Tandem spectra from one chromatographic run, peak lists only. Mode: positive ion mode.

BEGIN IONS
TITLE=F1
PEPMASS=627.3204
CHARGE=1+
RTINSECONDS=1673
341.3260 999
515.4410 316
571.3970 191
203.2090 191
81.0760 182
71.0650 160
91.0490 146
93.0360 134
123.1100 126
85.0910 122
67.0110 112
119.0561 108
109.0230 104
545.2830 103
97.1160 96
133.0910 93
227.0071 87
83.0600 81
END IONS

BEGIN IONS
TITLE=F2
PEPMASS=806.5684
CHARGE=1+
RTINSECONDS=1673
183.9991 999
626.5960 111
185.0540 111
86.1031 63
750.5740 59
146.9581 47
604.5880 40
125.0130 21
625.5341 15
END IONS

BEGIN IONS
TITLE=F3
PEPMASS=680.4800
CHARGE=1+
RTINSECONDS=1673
609.4090 999
553.3610 879
665.5640 568
497.3210 545
552.4210 418
496.2710 311
608.3251 253
264.2850 245
664.5381 118
283.0890 82
495.7061 80
119.0040 77
202.2080 69
239.1140 67
383.1471 60
441.2500 57
549.6641 55
626.7861 52
END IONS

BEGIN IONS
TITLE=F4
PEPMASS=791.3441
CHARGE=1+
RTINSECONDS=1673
733.5751 999
184.0081 938
315.3690 452
146.9821 350
609.5900 249
775.3660 183
651.6240 163
307.3500 160
264.2470 137
587.5731 120
81.0710 47
734.2990 44
95.1200 39
121.0790 39
97.0840 39
164.0100 35
69.0151 33
629.6071 32
END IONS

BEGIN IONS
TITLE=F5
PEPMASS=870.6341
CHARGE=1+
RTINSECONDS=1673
811.6370 999
687.6750 887
146.8820 204
665.7191 174
86.0540 161
80.9881 64
184.1051 51
97.0850 37
109.0340 34
83.1060 33
123.0941 24
812.3600 21
361.2300 16
120.9950 14
111.0550 12
93.0810 11
135.0450 11
END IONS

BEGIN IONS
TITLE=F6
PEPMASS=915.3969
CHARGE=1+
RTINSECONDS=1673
142.0460 999
184.0820 935
87.9660 326
528.3880 251
86.0521 248
506.5550 220
466.1230 208
517.8300 188
185.0140 184
647.4291 179
869.7520 172
475.4700 149
779.1691 148
770.5610 131
444.0040 129
506.1461 129
290.9661 115
446.2291 115
END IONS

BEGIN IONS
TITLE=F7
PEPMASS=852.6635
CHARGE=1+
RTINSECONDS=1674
184.0130 999
185.1040 317
186.0701 202
198.0491 60
187.0590 60
85.9890 42
793.6360 17
125.0690 15
669.5540 14
575.4540 13
283.0201 12
678.3500 10
END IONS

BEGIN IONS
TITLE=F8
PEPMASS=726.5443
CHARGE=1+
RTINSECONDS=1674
184.0220 999
668.5570 325
544.5240 255
337.3080 254
586.4641 145
364.1550 131
86.0041 104
338.1600 76
81.0821 72
391.3660 69
543.5460 67
542.5350 65
363.3230 64
709.3200 54
67.0760 47
68.9470 47
165.0890 47
137.1380 40
END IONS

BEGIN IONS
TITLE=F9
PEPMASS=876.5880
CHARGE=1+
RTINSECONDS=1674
184.0551 999
185.1080 252
817.5950 228
86.0911 120
162.9361 116
186.1010 81
693.5930 34
125.0180 28
625.6711 21
655.5950 21
817.1221 12
END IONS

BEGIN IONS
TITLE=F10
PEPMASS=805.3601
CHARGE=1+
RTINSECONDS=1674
622.5541 999
746.5010 401
184.0840 356
146.9820 219
664.4871 190
552.3320 188
608.3850 187
496.2831 180
86.0120 150
495.2890 131
621.5280 115
551.4560 97
623.0650 87
600.5600 74
184.9690 54
314.3120 47
607.6660 45
745.4930 43
END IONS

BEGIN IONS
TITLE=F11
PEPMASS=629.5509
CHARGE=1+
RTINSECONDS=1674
95.0920 999
81.0240 733
93.0711 554
109.0611 501
71.0200 424
121.1370 384
67.0191 378
97.0480 373
107.0441 373
264.2661 373
163.1160 370
83.1180 363
123.1610 318
79.0400 309
69.0731 222
96.0831 208
111.1230 167
94.1050 159
END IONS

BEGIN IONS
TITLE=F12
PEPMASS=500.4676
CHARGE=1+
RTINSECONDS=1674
73.9581 999
111.0380 279
129.0020 192
444.2620 143
100.9630 102
147.0480 93
203.0931 88
185.0570 48
429.2680 48
388.0760 40
262.1300 36
58.9450 36
388.4020 35
427.3260 30
82.9900 26
464.7740 23
443.4080 23
357.1340 22
END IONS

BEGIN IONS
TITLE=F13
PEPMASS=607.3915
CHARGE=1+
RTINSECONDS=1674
495.3240 999
551.3950 427
439.2350 279
383.1810 53
239.1600 12
END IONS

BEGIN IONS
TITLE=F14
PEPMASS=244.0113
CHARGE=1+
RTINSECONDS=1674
115.0640 999
68.9460 422
161.9890 300
83.0030 144
54.9021 136
101.0601 90
73.0550 87
111.0230 85
147.1590 70
217.7641 70
163.9300 69
133.9990 66
129.0910 62
113.9110 59
99.0230 56
190.0910 55
236.0810 54
216.1990 50
END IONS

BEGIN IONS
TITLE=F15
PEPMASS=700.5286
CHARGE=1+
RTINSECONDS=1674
537.4930 999
337.2600 881
441.4180 354
239.1460 265
185.0300 262
225.0450 245
427.2931 225
313.2411 180
184.0801 154
369.1430 148
149.0470 144
221.0130 125
299.0300 121
413.4110 119
241.0970 116
166.9341 100
227.0791 99
97.1240 98
END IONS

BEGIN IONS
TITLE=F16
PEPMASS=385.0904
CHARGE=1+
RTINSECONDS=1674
225.0410 999
356.7640 729
239.1300 463
221.0800 444
299.0620 289
166.9580 193
91.1080 182
73.0430 182
99.0550 176
148.9570 154
226.9920 144
294.9991 107
102.0780 99
329.0870 70
313.0620 67
123.0591 63
202.0470 47
281.0390 45
END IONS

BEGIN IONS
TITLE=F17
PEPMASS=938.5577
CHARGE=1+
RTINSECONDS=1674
284.0270 999
267.9451 724
397.1371 466
86.0710 349
534.4091 320
454.1640 300
655.6611 278
184.0390 275
506.4010 273
613.5020 251
104.0800 236
274.9471 197
518.3310 192
574.1070 173
393.0100 168
353.1850 167
802.9640 155
330.3730 150
END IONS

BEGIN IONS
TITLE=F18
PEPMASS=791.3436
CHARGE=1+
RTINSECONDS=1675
184.1040 999
734.5750 640
146.9850 212
652.5640 194
610.6440 181
315.3160 145
185.1040 125
86.0431 121
316.3091 86
264.2531 68
776.4520 63
307.2900 56
265.2701 46
588.6760 44
308.2531 39
164.0630 29
750.5710 27
733.7130 25
END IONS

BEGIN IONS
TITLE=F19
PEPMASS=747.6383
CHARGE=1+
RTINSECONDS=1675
184.0291 999
185.0670 309
186.0650 184
625.5150 148
146.9820 76
86.1021 38
603.6300 35
187.0901 22
125.0290 16
386.3000 12
87.1110 12
END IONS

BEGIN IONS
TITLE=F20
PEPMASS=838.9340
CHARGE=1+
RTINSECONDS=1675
183.9430 999
88.0831 200
126.1480 111
524.4480 69
104.9980 61
554.4360 32
506.4611 30
655.6290 25
100.0690 11
END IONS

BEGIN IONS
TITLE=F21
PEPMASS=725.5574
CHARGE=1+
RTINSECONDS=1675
542.5571 999
666.5870 727
362.2880 160
146.9390 123
361.2920 112
86.1030 97
364.3820 53
184.1811 45
365.3930 44
81.0310 42
95.0550 38
203.1951 36
584.5170 36
121.1120 35
364.0021 34
601.4431 29
83.0870 29
123.1510 24
END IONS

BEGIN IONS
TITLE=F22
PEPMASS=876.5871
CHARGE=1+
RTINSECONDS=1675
184.0681 999
818.5800 675
185.0090 339
162.9480 283
86.0810 207
185.9930 136
694.5510 132
87.1131 81
817.6000 76
506.3220 47
187.0940 40
626.5430 34
310.3701 33
502.7111 33
465.0520 28
490.0510 28
154.0440 27
595.4110 26
END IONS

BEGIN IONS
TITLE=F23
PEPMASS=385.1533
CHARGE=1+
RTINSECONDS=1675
227.0401 999
225.0970 883
241.0320 780
331.1060 533
300.9470 513
223.0780 485
91.0501 450
167.0110 413
298.1750 407
226.0740 334
358.6690 287
299.1470 259
297.1170 245
239.0611 239
221.0631 233
93.0160 229
275.0680 212
369.1540 198
END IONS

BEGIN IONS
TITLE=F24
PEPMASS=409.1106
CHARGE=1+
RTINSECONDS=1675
228.9940 999
270.9510 980
352.9160 122
81.0420 97
230.9160 74
84.8931 70
71.0700 64
349.0920 64
57.0460 56
333.2061 55
123.1140 54
145.0510 51
187.1920 47
96.9681 47
137.1740 43
148.9540 42
83.0080 39
280.1100 32
END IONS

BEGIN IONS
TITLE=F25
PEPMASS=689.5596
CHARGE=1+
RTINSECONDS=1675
184.0331 999
577.4691 199
633.4650 186
521.2650 144
95.0490 29
85.9100 28
465.1821 24
521.8101 19
576.3180 17
548.4941 17
68.9761 14
349.0721 12
125.0900 12
495.3981 11
530.5671 11
559.3270 10
END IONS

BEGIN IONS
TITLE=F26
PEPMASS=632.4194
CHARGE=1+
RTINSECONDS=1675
81.0150 999
93.0480 486
95.1060 473
85.1130 443
107.1140 362
274.0141 348
630.5391 335
83.0811 315
68.8811 299
110.1130 296
283.2110 277
97.0770 262
86.0530 255
614.9770 249
95.9591 245
123.0850 245
597.7341 222
177.1261 200
END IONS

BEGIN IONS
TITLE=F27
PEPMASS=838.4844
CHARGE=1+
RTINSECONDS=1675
183.9390 999
88.1100 246
126.1150 128
524.4301 109
554.4250 48
506.4401 45
655.6230 36
105.0560 33
572.3751 12
END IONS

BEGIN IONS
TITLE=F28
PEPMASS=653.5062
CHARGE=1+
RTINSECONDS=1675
597.4691 999
541.4420 337
95.0631 292
119.0821 198
81.0201 198
109.0660 192
71.0951 182
105.0920 171
91.0930 160
97.0620 147
79.0650 140
133.0510 132
67.0240 129
93.0731 124
131.1330 116
146.9840 102
83.0750 99
123.1170 97
END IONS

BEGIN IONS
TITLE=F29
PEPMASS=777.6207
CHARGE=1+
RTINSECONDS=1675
184.1230 999
386.2650 264
185.0831 257
385.2610 240
718.5430 150
146.9901 146
594.5820 137
760.3190 118
86.0900 100
186.0080 93
316.2971 62
392.3250 61
572.5770 52
95.0321 48
314.3800 47
315.3860 45
388.2141 40
294.2270 39
END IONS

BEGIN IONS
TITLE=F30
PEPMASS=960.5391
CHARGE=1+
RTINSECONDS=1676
305.9630 999
104.1280 152
262.2771 96
691.5060 89
675.3970 77
250.1850 57
858.6291 55
687.4880 55
289.9700 55
555.3410 54
257.8980 48
602.7720 47
820.7891 41
815.5830 41
600.4401 36
86.0150 35
799.7681 35
443.1780 33
END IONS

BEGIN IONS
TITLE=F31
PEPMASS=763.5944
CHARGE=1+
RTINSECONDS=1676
184.0771 999
185.0350 278
186.0520 156
86.0650 44
286.2550 16
187.0141 15
125.0250 12
104.1440 10
END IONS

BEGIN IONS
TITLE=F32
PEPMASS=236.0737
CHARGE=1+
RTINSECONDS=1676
219.1080 999
140.9350 454
95.0480 317
56.9851 288
104.1310 182
180.1360 179
55.9890 91
179.1111 76
58.0390 68
77.0571 66
135.0141 59
105.0901 51
102.1380 51
58.9801 47
133.1030 44
124.1440 42
218.0190 39
121.0911 39
END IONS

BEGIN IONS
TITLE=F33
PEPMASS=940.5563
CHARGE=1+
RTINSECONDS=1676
554.3720 999
506.2680 842
285.8430 406
241.9400 384
184.1260 356
86.0300 240
286.2740 176
562.5081 174
503.2801 161
506.6620 157
125.1541 132
495.5240 113
521.2250 113
604.5960 101
259.7490 101
655.4890 100
761.5980 82
580.2820 79
END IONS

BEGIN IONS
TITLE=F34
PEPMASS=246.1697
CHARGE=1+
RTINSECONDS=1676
115.1150 999
68.9870 644
55.0770 165
97.0270 121
218.1550 111
111.0290 97
83.0170 95
171.9800 90
161.9590 81
217.8200 79
104.9820 77
228.1490 69
57.0121 67
164.0120 66
101.0270 63
99.0770 61
147.0101 60
123.1561 59
END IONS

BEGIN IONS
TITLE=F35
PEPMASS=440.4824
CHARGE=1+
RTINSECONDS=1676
384.1040 999
328.1570 682
327.0731 337
383.2040 155
340.2870 99
56.9800 79
283.1730 36
357.0640 33
356.6980 30
71.0850 27
398.7570 25
85.0340 22
371.0620 21
300.2961 21
328.7570 20
183.9470 18
101.0200 18
89.1100 17
END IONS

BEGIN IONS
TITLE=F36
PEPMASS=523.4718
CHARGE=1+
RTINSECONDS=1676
183.9841 999
104.0731 710
506.3930 166
86.1160 66
95.1050 57
71.0740 52
85.0770 47
56.9840 46
109.0831 36
80.9790 32
341.2671 30
123.1091 27
69.0741 26
59.9761 20
97.0761 19
240.2220 18
96.1040 18
67.0250 14
END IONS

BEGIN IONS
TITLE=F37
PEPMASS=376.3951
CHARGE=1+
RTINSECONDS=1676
161.1810 999
341.2910 986
147.0780 970
135.1410 854
80.9961 845
215.1331 824
99.0030 747
123.1460 561
175.0781 438
171.0510 428
189.1611 404
107.0360 346
109.1330 340
132.9530 306
203.0061 305
70.9350 304
142.1550 302
149.1540 300
END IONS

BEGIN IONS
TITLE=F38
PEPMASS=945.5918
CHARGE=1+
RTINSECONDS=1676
264.2410 999
678.5670 382
604.5520 320
802.6011 255
286.3530 204
282.2710 169
861.7940 157
586.8951 112
604.8720 106
861.4030 91
147.0020 85
656.7440 84
574.6600 81
236.1441 75
264.7750 64
252.1810 62
586.4500 55
801.6570 48
END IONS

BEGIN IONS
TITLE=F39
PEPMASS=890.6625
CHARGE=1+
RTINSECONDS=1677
184.0331 999
264.3250 762
630.6111 154
792.6960 106
612.5411 89
506.2641 64
507.4030 64
502.3481 58
86.1090 55
506.5831 49
288.2310 40
307.3040 37
733.2521 36
846.6240 36
805.6220 35
124.9100 32
552.4740 32
587.5850 32
END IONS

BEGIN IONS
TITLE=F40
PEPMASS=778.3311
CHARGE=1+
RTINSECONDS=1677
389.3860 999
184.0540 333
390.2880 252
637.6230 245
595.5151 130
361.2990 118
81.0610 76
146.9160 72
761.3370 69
719.4530 66
85.0151 65
71.0041 63
120.9950 55
93.0210 53
119.0900 47
386.2570 45
107.0191 44
91.0260 43
END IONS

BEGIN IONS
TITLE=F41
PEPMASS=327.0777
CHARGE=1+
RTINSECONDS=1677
239.0090 999
221.1010 567
98.9810 252
225.0790 238
56.9521 93
233.9521 84
251.7830 77
233.0690 76
153.0600 72
175.0091 69
220.7490 67
91.0840 66
73.0211 62
251.0110 49
95.1291 47
154.1030 46
81.0770 46
68.9800 46
END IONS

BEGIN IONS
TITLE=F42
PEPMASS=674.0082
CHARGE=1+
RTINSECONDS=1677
381.7511 999
550.0020 952
423.8040 589
508.0780 539
314.3391 485
523.1100 458
424.1120 452
571.6270 445
522.7050 435
465.7240 415
438.7501 371
521.9500 337
466.2240 297
653.0080 234
480.6760 199
561.5040 199
488.6500 197
539.4070 193
END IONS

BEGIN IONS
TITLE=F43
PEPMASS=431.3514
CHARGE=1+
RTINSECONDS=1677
166.9711 999
165.1260 419
361.2600 301
56.9420 244
165.9541 233
71.0931 230
193.0080 198
149.0890 179
360.8410 179
151.0740 176
72.9850 157
122.9890 146
207.0470 144
403.3830 144
221.0691 142
203.0471 139
69.0050 131
413.1750 112
END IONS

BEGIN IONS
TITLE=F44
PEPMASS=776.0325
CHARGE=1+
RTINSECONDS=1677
316.3651 999
184.0571 978
510.8600 323
578.9060 267
314.3250 237
542.9130 224
426.9300 222
468.9300 213
384.8530 199
185.1860 166
715.8790 154
514.8250 135
483.7080 121
605.9460 120
441.8190 114
146.9730 114
592.5470 89
591.9661 80
END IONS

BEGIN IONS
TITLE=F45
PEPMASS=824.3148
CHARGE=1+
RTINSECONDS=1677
184.0101 999
314.3061 378
185.0140 187
186.0860 64
124.9390 15
765.5160 13
104.1411 12
END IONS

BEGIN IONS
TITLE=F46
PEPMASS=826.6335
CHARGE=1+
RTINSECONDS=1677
184.0320 999
645.5040 194
184.9940 162
86.1180 77
769.5421 77
146.9361 34
186.0420 27
623.5420 25
385.2981 20
124.9881 16
104.0250 11
END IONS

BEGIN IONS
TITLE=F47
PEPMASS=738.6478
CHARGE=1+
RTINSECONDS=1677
184.0630 999
363.2390 398
185.0981 262
599.6780 204
186.0251 105
681.5731 89
378.3600 89
85.9720 58
337.2610 43
95.0300 42
313.3070 33
147.0910 32
124.9960 30
81.0810 26
280.3340 24
109.0550 23
67.0151 22
104.1270 21
END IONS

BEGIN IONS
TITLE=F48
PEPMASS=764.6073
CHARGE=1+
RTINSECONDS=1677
184.1051 999
185.0390 319
186.0040 184
102.1320 162
623.5110 123
387.2111 69
663.4790 42
551.4050 40
705.5460 34
607.4321 29
186.9850 25
262.1620 24
146.9430 24
85.0650 24
581.5300 16
71.0180 15
195.0571 15
378.1880 14
END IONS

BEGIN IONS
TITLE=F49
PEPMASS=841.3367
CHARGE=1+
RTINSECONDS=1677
184.0441 999
185.0710 353
186.0580 229
314.3720 73
86.0780 64
125.0540 27
187.0270 24
87.0920 18
END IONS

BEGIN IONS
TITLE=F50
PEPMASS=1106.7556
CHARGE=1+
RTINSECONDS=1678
262.2690 999
602.6780 292
584.6650 113
250.1430 79
264.1680 28
586.6300 26
572.5630 25
926.9091 25
794.7980 20
1088.7550 19
607.4290 16
1033.1600 15
149.0280 11
605.4100 11
659.2980 11
822.4090 10
663.3110 10
END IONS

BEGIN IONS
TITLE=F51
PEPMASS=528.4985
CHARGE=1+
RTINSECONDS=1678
102.0721 999
184.0710 243
85.0500 89
510.2600 80
281.2530 75
111.0381 63
469.2760 61
181.0770 55
125.0440 51
96.9960 48
472.1411 40
162.8571 37
95.0511 36
123.0850 34
401.7440 33
511.4450 31
101.1120 29
345.1920 26
END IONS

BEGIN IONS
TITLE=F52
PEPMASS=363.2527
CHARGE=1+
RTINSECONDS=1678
149.0150 999
56.9781 363
363.2520 217
251.0100 170
307.0930 74
123.1550 36
109.0790 32
83.0210 31
284.2191 28
345.1281 28
135.1000 25
85.0360 25
89.0760 23
312.9330 23
81.0740 22
181.1070 21
68.9470 20
211.1511 19
END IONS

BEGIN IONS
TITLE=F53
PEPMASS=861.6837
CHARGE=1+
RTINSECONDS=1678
678.5671 999
802.5911 385
146.9980 289
184.0780 177
656.6030 165
677.6110 109
801.6071 30
655.6281 27
518.3910 20
679.4920 18
86.9740 17
147.9360 17
517.2900 14
185.0531 10
802.1671 10
END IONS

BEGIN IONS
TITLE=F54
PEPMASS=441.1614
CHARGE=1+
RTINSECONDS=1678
99.0220 999
385.1910 485
329.0760 322
352.0740 294
328.0461 265
381.2880 211
159.0470 169
181.0130 163
341.2021 140
384.2570 115
153.0620 105
356.8660 94
111.0171 84
71.0041 80
199.0390 75
315.0820 72
265.2540 70
83.0560 69
END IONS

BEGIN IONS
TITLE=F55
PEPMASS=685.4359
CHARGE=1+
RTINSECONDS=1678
571.6280 999
431.0700 742
337.2670 671
356.9691 566
651.5990 510
184.0470 509
360.9440 474
359.0420 410
389.3020 366
428.9871 304
523.5031 304
355.0830 303
299.0010 247
91.1230 228
73.0340 209
81.0530 206
360.1530 205
238.9621 203
END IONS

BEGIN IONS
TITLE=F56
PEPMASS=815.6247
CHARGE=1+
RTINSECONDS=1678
184.0361 999
185.0750 352
186.0441 224
187.0690 23
124.9240 17
87.0611 13
END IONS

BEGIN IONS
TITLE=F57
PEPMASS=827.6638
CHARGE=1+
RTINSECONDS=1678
184.0571 999
645.4540 241
185.0970 170
769.5480 92
86.0060 71
146.9910 40
185.9350 23
623.4520 19
125.0040 17
385.1400 11
END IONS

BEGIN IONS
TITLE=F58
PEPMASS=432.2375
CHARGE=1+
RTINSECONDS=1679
119.0721 999
135.1160 367
281.2821 46
129.0860 45
68.9990 39
147.0200 35
167.0411 32
106.9860 32
98.9680 30
81.0570 29
415.2470 23
132.9981 22
397.4650 19
97.0351 19
70.9730 18
111.0160 18
414.2110 17
56.9180 16
END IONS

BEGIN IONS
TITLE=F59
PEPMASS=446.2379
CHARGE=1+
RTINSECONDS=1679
99.0340 999
360.0020 514
358.9880 210
73.0551 204
204.1030 201
203.0850 171
167.0710 141
148.9400 134
205.2330 131
91.0200 119
342.0050 104
186.1270 70
185.0171 70
149.9841 65
269.0540 57
225.1120 57
326.1341 56
71.0730 55
END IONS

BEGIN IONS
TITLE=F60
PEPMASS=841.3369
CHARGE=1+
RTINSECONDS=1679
184.0690 999
186.0540 350
185.0710 303
783.5460 231
315.2200 158
314.3151 115
659.5960 109
86.0881 101
187.1280 58
146.9630 32
71.0060 28
825.5050 26
125.1220 25
314.8110 24
104.1310 22
628.0510 21
508.2681 21
506.1610 19
END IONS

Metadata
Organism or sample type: Homo sapiens
Mass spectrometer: Orbitrap Eclipse
Study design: Lipidomics of NIST SRM 1950 reference plasma was used to test a capillary LC/nanoelectrospray method on an Orbitrap Tribrid instrument. MS/MS acquisition in the Orbitrap analyzer was compared with acquisition in the quadrupole linear ion trap (QLT), each in triplicate.
Sample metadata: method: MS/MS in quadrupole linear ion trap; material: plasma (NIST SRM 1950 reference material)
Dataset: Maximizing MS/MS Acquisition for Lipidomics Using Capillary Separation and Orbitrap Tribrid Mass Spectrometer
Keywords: lipidomics, nanoLC, tribrid instrument
